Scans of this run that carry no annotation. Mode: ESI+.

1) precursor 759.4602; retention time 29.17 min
mass_to_charge: [524.386, 630.342, 686.390, 468.245, 741.515, 219.103, 629.703, 742.474, 281.114, 503.258, 605.609, 184.112, 217.198, 504.106, 523.754, 675.283, 701.479, 429.125, 574.406, 723.557, 282.147, 699.373, 703.440, 504.995, 430.109, 696.209, 661.643, 713.623, 677.780, 687.637, 592.411, 221.083]
abundance: [999, 544, 241, 204, 191, 183, 175, 139, 122, 120, 92, 72, 72, 68, 68, 60, 46, 46, 44, 44, 44, 38, 35, 35, 34, 30, 28, 25, 25, 25, 24, 21]

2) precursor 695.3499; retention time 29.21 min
mass_to_charge: [677.238, 379.321, 610.061, 678.404, 597.593, 637.331, 575.445, 634.968, 621.359, 665.109, 321.658, 659.322, 184.061, 215.215, 589.752, 501.409, 649.665, 663.495, 494.433, 509.445, 537.205, 361.328, 325.140, 673.889, 567.343, 397.248, 339.066, 666.917, 624.337, 653.315, 619.974, 686.228, 519.543, 633.349, 583.441, 574.142]
abundance: [999, 516, 514, 486, 330, 309, 201, 187, 184, 178, 172, 157, 152, 129, 118, 110, 110, 107, 100, 96, 92, 91, 89, 88, 86, 83, 81, 79, 79, 74, 74, 72, 71, 71, 70, 70]

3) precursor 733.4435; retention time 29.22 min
mass_to_charge: [184.071, 185.074, 191.140, 128.951, 571.310, 705.620]
abundance: [999, 137, 57, 25, 22, 22]

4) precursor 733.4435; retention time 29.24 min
mass_to_charge: [716.504, 698.411, 715.783, 184.064, 604.151, 660.536, 489.183, 648.029, 673.375, 419.202]
abundance: [999, 390, 160, 127, 44, 42, 42, 30, 30, 28]

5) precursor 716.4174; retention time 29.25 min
mass_to_charge: [191.140, 184.070, 151.073, 207.135, 511.086, 135.078, 401.202, 219.170, 133.084, 220.174, 330.957, 529.091, 149.094, 163.109, 192.144, 510.083, 399.988, 163.147, 179.139, 165.088, 388.465, 665.268, 613.101, 450.907, 224.828, 206.973, 206.756, 210.883, 297.831, 472.803, 137.094, 465.407, 673.050, 369.830]
abundance: [999, 785, 363, 335, 147, 143, 134, 117, 111, 89, 86, 75, 73, 68, 66, 63, 62, 54, 49, 46, 42, 37, 37, 36, 34, 34, 33, 32, 32, 31, 30, 30, 29, 29]

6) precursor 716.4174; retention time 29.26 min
mass_to_charge: [410.141, 548.146, 207.113, 660.388, 699.544, 604.294, 191.023, 698.508, 503.516, 508.308, 285.176, 657.375, 510.366, 656.376, 630.896, 671.378, 511.140, 452.375, 603.061, 697.452, 400.120, 179.088, 528.315, 164.990, 396.099, 642.553, 658.458, 491.866, 654.329]
abundance: [999, 537, 533, 381, 194, 144, 129, 108, 82, 78, 73, 53, 52, 49, 48, 47, 39, 32, 29, 29, 27, 26, 23, 22, 22, 21, 20, 20, 20]

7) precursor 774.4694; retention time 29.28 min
mass_to_charge: [184.053, 757.556, 756.571, 738.519, 689.159, 715.796, 586.374, 185.031, 660.040, 716.584, 551.696, 650.554, 685.225, 699.999, 714.415, 243.275, 448.910, 674.476, 394.195, 568.251, 671.302, 591.723, 687.204, 744.330, 431.411, 654.282, 677.248, 598.543, 552.487, 694.149, 464.295, 730.323, 479.116, 420.507, 657.927, 711.316]
abundance: [999, 344, 294, 251, 238, 212, 89, 84, 83, 75, 73, 73, 68, 66, 62, 60, 59, 59, 58, 55, 52, 51, 49, 49, 48, 46, 46, 44, 43, 41, 41, 38, 37, 37, 36, 35]

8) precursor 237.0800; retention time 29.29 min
mass_to_charge: [195.033, 116.967, 134.977, 237.080, 152.987]
abundance: [999, 774, 102, 65, 28]

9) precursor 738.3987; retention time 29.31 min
mass_to_charge: [738.399, 548.265, 213.122, 191.140, 135.079, 149.094, 530.255, 340.122, 184.071, 532.272, 163.146]
abundance: [999, 995, 704, 223, 55, 39, 39, 35, 31, 29, 23]

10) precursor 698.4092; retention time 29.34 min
mass_to_charge: [642.353, 508.290, 452.204, 586.375, 681.524, 191.098, 600.553, 643.081, 680.389, 638.463]
abundance: [999, 327, 167, 105, 46, 45, 36, 28, 26, 21]

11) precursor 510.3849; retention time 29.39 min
mass_to_charge: [104.106, 510.384, 184.071, 124.998]
abundance: [999, 420, 179, 30]

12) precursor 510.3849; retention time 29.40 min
mass_to_charge: [492.389, 493.445, 369.443, 449.194, 104.065, 452.154, 451.330, 450.239, 455.256, 338.410, 502.128, 465.438, 363.232, 184.021, 181.129, 478.515, 453.021, 417.220, 467.996, 464.750, 183.126, 227.269, 466.473, 425.143, 371.145, 398.914, 474.290, 228.167, 255.167, 297.020, 356.176, 208.034, 336.358, 358.273, 436.287, 439.053]
abundance: [999, 905, 589, 447, 269, 256, 246, 226, 166, 155, 153, 148, 130, 129, 122, 115, 109, 94, 86, 83, 82, 77, 72, 66, 56, 55, 55, 54, 52, 52, 52, 52, 51, 48, 48, 48]

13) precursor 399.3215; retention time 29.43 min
mass_to_charge: [353.309, 299.098, 381.305, 255.125, 199.112, 287.140, 273.158, 219.112, 205.204, 301.258, 363.402, 245.156, 233.221, 259.175, 193.139, 355.345, 343.272, 191.150, 315.158, 241.146, 128.946, 243.138, 321.039, 247.134, 339.355, 179.137, 303.220, 296.350, 207.169, 357.253, 371.425]
abundance: [999, 933, 762, 233, 130, 122, 103, 99, 85, 81, 76, 70, 57, 53, 52, 51, 51, 41, 41, 38, 34, 31, 31, 29, 27, 25, 24, 24, 24, 20, 20]

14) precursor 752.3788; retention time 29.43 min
mass_to_charge: [722.331, 752.377, 562.244, 213.122, 102.126, 184.071, 532.196, 720.388, 506.182, 696.317, 191.141, 563.248, 724.385]
abundance: [999, 625, 323, 113, 101, 74, 72, 70, 49, 47, 38, 32, 30]

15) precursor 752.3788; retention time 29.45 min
mass_to_charge: [722.359, 562.251, 737.385, 720.420, 696.360, 734.743, 724.422, 735.562, 695.402, 694.590, 651.430, 653.747, 733.671, 709.459, 654.688, 707.365, 563.288, 530.232, 723.500, 693.785]
abundance: [999, 314, 309, 220, 161, 90, 64, 62, 39, 34, 34, 34, 28, 26, 25, 25, 24, 23, 23, 20]

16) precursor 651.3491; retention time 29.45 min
mass_to_charge: [353.183, 165.029, 595.286, 297.121, 539.224, 241.059, 651.347, 243.111, 253.095, 184.071, 147.115, 187.049, 483.162]
abundance: [999, 509, 339, 211, 188, 150, 118, 67, 62, 37, 29, 27, 25]

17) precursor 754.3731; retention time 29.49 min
mass_to_charge: [736.595, 724.322, 695.535, 563.278, 723.431, 698.411, 696.546, 613.498, 697.440, 722.488, 737.508, 694.548, 739.513, 548.364, 564.356, 655.624, 530.270, 693.665, 721.488, 726.509, 710.619, 669.114, 653.513, 562.393, 183.990, 711.361, 738.574, 735.589, 725.338, 652.410, 571.538, 535.448, 651.253, 364.287, 393.810, 365.386]
abundance: [999, 891, 736, 528, 498, 472, 346, 300, 288, 286, 278, 262, 252, 221, 215, 204, 198, 161, 157, 152, 150, 149, 148, 148, 143, 141, 130, 127, 124, 115, 111, 110, 105, 97, 96, 88]

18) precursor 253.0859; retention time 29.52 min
mass_to_charge: [229.920, 168.982, 108.925, 116.967, 195.033, 239.916, 132.961, 193.000, 126.935, 109.100, 150.954, 95.085, 138.991, 123.115, 211.028, 150.971, 227.923, 217.193, 137.131, 235.163, 235.202, 97.100, 196.167, 98.983, 149.130, 197.116, 133.064, 235.126, 147.078, 105.031, 123.079, 171.870, 226.083]
abundance: [999, 935, 659, 559, 543, 253, 174, 173, 137, 128, 119, 114, 88, 86, 74, 62, 48, 47, 45, 43, 41, 41, 40, 39, 39, 38, 37, 37, 31, 28, 28, 28, 27]

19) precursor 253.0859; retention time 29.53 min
mass_to_charge: [194.968, 235.151, 211.054, 59.079, 193.087, 217.218, 207.240, 169.066, 195.872, 211.888, 209.152, 197.192, 138.115]
abundance: [999, 661, 430, 210, 208, 123, 97, 60, 56, 38, 37, 28, 25]

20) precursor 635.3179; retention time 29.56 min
mass_to_charge: [523.193, 579.255, 219.171, 467.131, 635.316, 271.202, 163.109, 335.173, 279.111, 241.192, 361.091, 215.140, 417.153, 223.048, 159.078, 243.171, 353.184, 213.161, 193.038, 297.121, 411.071]
abundance: [999, 845, 563, 349, 348, 273, 227, 202, 175, 146, 146, 122, 59, 50, 46, 37, 33, 31, 27, 25, 23]

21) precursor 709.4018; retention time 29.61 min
mass_to_charge: [651.377, 691.325, 692.430, 649.392, 589.481, 667.392, 611.602, 624.146, 665.307, 453.345, 424.247, 184.082, 646.576, 237.064]
abundance: [999, 190, 156, 71, 52, 39, 38, 32, 29, 29, 26, 25, 22, 22]

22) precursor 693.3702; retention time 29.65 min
mass_to_charge: [675.454, 633.237, 183.969, 676.457, 634.155, 674.690, 647.657, 184.947, 578.632, 649.494, 657.408, 437.346, 631.568, 516.475, 284.286, 415.323, 521.319, 635.331, 630.552, 684.981, 499.162, 637.213, 567.472, 651.116, 650.276, 281.055, 240.750, 623.296, 413.291, 505.387, 304.313, 621.864, 347.352, 341.119, 478.353, 283.274]
abundance: [999, 894, 849, 453, 264, 249, 228, 208, 201, 177, 172, 166, 164, 140, 132, 130, 129, 127, 121, 121, 114, 113, 112, 112, 111, 106, 106, 105, 100, 100, 94, 90, 90, 89, 88, 87]

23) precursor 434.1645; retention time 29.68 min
mass_to_charge: [98.983, 237.076, 210.947, 208.951, 209.953, 211.950, 163.058, 184.072, 125.000, 215.223, 104.137, 128.025, 321.016, 184.832, 131.830, 329.318]
abundance: [999, 702, 202, 121, 96, 92, 88, 72, 39, 34, 30, 29, 27, 27, 26, 24]

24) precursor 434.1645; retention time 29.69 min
mass_to_charge: [385.092, 417.225, 322.922, 237.098, 321.900, 323.958, 416.241, 320.894, 319.926, 325.003, 378.241, 425.381, 208.957, 398.335, 346.241, 374.179, 210.924, 399.319]
abundance: [999, 328, 250, 239, 211, 127, 115, 114, 48, 45, 37, 34, 30, 30, 26, 24, 22, 21]

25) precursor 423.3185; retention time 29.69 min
mass_to_charge: [311.079, 423.316, 367.141, 123.115, 109.100, 135.115, 405.202, 244.055]
abundance: [999, 695, 377, 41, 40, 30, 23, 20]

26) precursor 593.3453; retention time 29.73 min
mass_to_charge: [575.486, 584.616, 576.415, 574.828, 585.541, 535.474, 533.347, 557.349, 509.100, 434.105, 310.996, 508.410, 450.396, 392.337, 516.079, 363.310, 499.037, 497.303, 464.658, 561.714, 532.469, 577.326, 549.983, 505.282, 267.231, 463.395, 506.616, 558.419, 229.101, 295.114, 309.219, 511.518, 555.434, 476.580, 304.211, 560.499]
abundance: [999, 915, 791, 533, 507, 451, 375, 303, 253, 198, 194, 177, 156, 139, 133, 133, 121, 119, 109, 108, 107, 101, 99, 97, 93, 89, 88, 84, 82, 79, 78, 77, 76, 76, 74, 73]

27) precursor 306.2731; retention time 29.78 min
mass_to_charge: [288.219, 265.064, 289.322, 225.196, 221.064, 249.259, 260.060, 267.913, 262.061, 296.719, 279.241, 246.190, 151.139, 161.026, 215.123, 195.078, 152.142, 207.160, 233.074, 180.185, 270.153, 253.117, 218.197, 294.336, 200.254, 242.899, 224.227, 248.062, 136.061, 230.265, 231.271, 225.996, 270.777, 192.811, 220.222, 91.871]
abundance: [999, 554, 416, 210, 167, 142, 141, 140, 134, 134, 133, 113, 112, 104, 102, 86, 81, 73, 73, 71, 71, 69, 66, 65, 62, 55, 48, 46, 44, 44, 44, 43, 30, 29, 27, 21]

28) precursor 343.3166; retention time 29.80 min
mass_to_charge: [325.229, 125.115, 97.067, 111.023, 251.256, 269.214, 240.263, 231.172, 167.141, 93.129, 153.094, 139.099, 243.150, 118.952, 181.141, 326.191, 282.987, 301.011, 75.082, 249.300, 195.022, 285.328, 259.102, 287.241, 197.104, 209.083, 205.234, 298.230, 213.090, 233.156, 113.024, 151.126, 217.124, 293.230, 266.945, 90.950]
abundance: [999, 514, 492, 439, 323, 268, 244, 232, 220, 196, 192, 183, 180, 156, 150, 145, 120, 116, 110, 107, 106, 97, 91, 88, 75, 75, 74, 65, 62, 53, 45, 41, 40, 39, 38, 38]

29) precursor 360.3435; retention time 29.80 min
mass_to_charge: [320.850, 119.084, 268.296, 269.962, 330.845, 240.265, 91.053, 271.961, 319.853, 318.852]
abundance: [999, 444, 253, 230, 202, 150, 107, 101, 92, 77]

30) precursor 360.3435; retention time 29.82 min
mass_to_charge: [343.263, 342.291, 268.271, 298.370, 240.179, 119.058, 297.219, 340.117, 315.243, 261.183, 314.160, 351.188, 283.189, 296.215, 186.855]
abundance: [999, 136, 80, 65, 64, 46, 42, 42, 36, 30, 27, 26, 25, 21, 21]

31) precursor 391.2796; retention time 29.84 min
mass_to_charge: [280.163, 148.972, 150.009, 279.226, 113.135, 261.112, 167.030, 262.116, 374.274, 114.136, 375.238, 71.083, 332.266, 357.328, 168.063, 251.092, 303.992, 350.146, 356.325, 383.845, 252.026, 318.323, 179.109, 385.265, 334.329, 278.154, 218.237]
abundance: [999, 710, 451, 379, 327, 249, 169, 163, 158, 148, 137, 126, 104, 69, 63, 48, 43, 37, 31, 29, 25, 25, 23, 23, 21, 21, 20]

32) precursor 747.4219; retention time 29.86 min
mass_to_charge: [183.955, 729.527, 674.296, 562.364, 730.456, 506.120, 662.289, 547.329, 618.355, 684.411, 728.619, 731.337, 606.546, 703.026, 687.395, 184.993, 711.374, 548.297, 672.397, 688.953, 649.847, 605.595, 482.374, 738.412, 456.216, 696.336, 712.458, 491.573, 561.420, 539.268, 464.208, 647.714, 607.325, 649.131, 617.739, 663.228]
abundance: [999, 301, 259, 257, 241, 186, 117, 116, 109, 62, 61, 57, 57, 54, 50, 49, 45, 41, 40, 38, 38, 37, 37, 35, 34, 34, 33, 30, 30, 28, 28, 27, 26, 25, 23, 23]

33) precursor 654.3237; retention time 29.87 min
mass_to_charge: [311.290, 637.297, 598.211, 133.084, 107.965, 256.928, 268.185, 186.043, 617.734, 644.971, 179.114, 359.772, 605.419, 109.079, 216.162]
abundance: [999, 318, 218, 136, 122, 121, 119, 117, 115, 114, 112, 110, 105, 97, 94]

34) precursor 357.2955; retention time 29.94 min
mass_to_charge: [245.130, 114.955, 132.971, 227.090, 339.272, 340.287, 113.110, 283.228, 250.222, 269.109, 265.280, 209.059, 266.087, 329.286, 298.071, 213.103, 341.159, 71.098, 301.176, 321.398, 285.296, 297.212, 237.297, 313.116, 257.198, 324.677, 275.130]
abundance: [999, 362, 300, 283, 218, 73, 66, 63, 51, 42, 36, 35, 35, 33, 33, 32, 31, 30, 27, 27, 26, 26, 26, 25, 24, 21, 21]

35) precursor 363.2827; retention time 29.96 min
mass_to_charge: [363.284, 149.021, 322.848, 271.960, 109.100, 95.085, 313.287, 251.043, 231.918, 139.108, 332.852, 212.074, 120.907, 343.013, 96.976, 328.297, 94.876, 127.052, 196.060]
abundance: [999, 285, 105, 49, 39, 39, 37, 35, 27, 24, 23, 22, 21, 18, 17, 16, 16, 15, 15]

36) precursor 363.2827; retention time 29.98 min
mass_to_charge: [247.167, 345.234, 148.939, 265.127, 346.214, 307.089, 303.069, 251.127, 321.080, 288.135, 319.067, 305.035, 196.811, 195.109]
abundance: [999, 273, 232, 196, 101, 86, 63, 31, 24, 23, 22, 22, 21, 21]

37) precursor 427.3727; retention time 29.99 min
mass_to_charge: [111.043, 129.053, 101.059, 363.282, 147.063, 269.207, 95.085, 337.305, 425.202]
abundance: [999, 688, 565, 135, 73, 56, 43, 39, 37]

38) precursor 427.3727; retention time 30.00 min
mass_to_charge: [269.166, 287.121, 128.951, 409.322, 110.965, 410.250, 315.177, 367.231, 369.183]
abundance: [999, 294, 136, 61, 50, 35, 24, 23, 23]

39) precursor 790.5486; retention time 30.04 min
mass_to_charge: [605.560, 772.552, 773.595, 184.045, 591.401, 731.543, 490.255, 650.460, 754.513, 706.366, 587.421, 705.265, 649.717, 637.244, 252.950, 755.168, 634.217, 692.574]
abundance: [999, 475, 183, 76, 57, 56, 51, 43, 37, 32, 30, 29, 29, 26, 26, 25, 23, 23]

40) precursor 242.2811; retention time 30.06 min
mass_to_charge: [224.203, 225.239, 200.127, 196.203, 183.061, 206.117, 198.034, 138.033, 182.008, 142.018, 155.958, 207.177, 81.113, 179.065, 184.142, 197.008, 154.123, 145.985]
abundance: [999, 756, 432, 264, 256, 240, 114, 105, 104, 96, 87, 85, 85, 80, 73, 57, 52, 44]

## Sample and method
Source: Homo sapiens
Instrument: LTQ Orbitrap Velos
Time: 24 h
Treatment: mock infection
Method: lipidomics LC-MS/MS, positive mode, C18 column, LTQ Orbitrap Velos
Extract: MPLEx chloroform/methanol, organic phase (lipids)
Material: cultured lung cells, lipid extract
Strain: Calu-3
Dataset: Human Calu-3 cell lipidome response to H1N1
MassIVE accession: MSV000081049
